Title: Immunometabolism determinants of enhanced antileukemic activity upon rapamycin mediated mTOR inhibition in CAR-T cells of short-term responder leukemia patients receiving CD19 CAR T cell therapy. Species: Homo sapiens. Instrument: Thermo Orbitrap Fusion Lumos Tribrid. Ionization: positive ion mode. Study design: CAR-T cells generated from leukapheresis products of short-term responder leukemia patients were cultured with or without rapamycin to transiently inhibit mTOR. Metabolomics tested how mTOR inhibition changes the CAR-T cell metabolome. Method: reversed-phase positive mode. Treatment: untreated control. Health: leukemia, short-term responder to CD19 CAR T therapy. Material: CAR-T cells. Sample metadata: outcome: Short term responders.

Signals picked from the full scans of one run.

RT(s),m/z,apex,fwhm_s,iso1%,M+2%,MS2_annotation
66,232.9176,1.3e7,3,-,-,
66,368.8922,8.4e6,4,-,-,
66,896.7962,7.7e6,2,-,-,
66,626.8448,7.2e6,2,-,-,
66,254.8994,6.7e6,4,-,-,
66,762.8197,5.6e6,2,-,-,
66,652.7945,4.8e6,2,-,-,
66,964.7834,4.7e6,2,-,-,
66,830.8074,4.3e6,2,-,-,
66,776.7968,3.5e6,3,-,-,
66,658.8416,2.8e6,5,-,-,
66,802.8014,2.5e6,2,-,-,
66,452.8538,2.3e6,2,-,-,
67,420.8852,3.2e7,2,-,-,
67,351.0573,2.6e7,2,-,-,
67,352.8975,2.5e7,2,-,-,
67,556.8598,2.4e7,3,-,-,
67,488.8724,2.1e7,3,-,-,
67,419.0449,1.5e7,2,-,-,
67,682.8055,1.0e7,2,-,-,
67,422.8822,1.0e7,2,-,-,
67,750.7929,8.8e6,2,-,-,
67,490.8696,8.2e6,2,-,-,
67,354.8945,8.0e6,2,-,-,
67,487.0322,8.0e6,2,-,-,
67,436.8591,6.6e6,2,-,-,
67,494.8384,6.2e6,2,-,-,
67,555.0195,6.2e6,2,-,-,
67,368.8713,5.5e6,2,-,-,
67,623.0068,5.4e6,2,-,-,
67,504.8461,4.1e6,2,-,-,
67,572.8333,3.8e6,2,-,-,
67,562.8260,3.7e6,2,-,-,
67,316.8789,2.7e6,3,-,-,
67,438.8563,2.6e6,2,-,-,
67,186.9120,2.3e6,4,-,-,
67,261.0880,1.7e8,4,9,4,C8H18N2O4S [M+Na]+
67,283.0699,1.1e8,3,8,4,
67,216.9228,7.7e7,3,-,-,
67,218.9199,2.5e7,2,-,-,
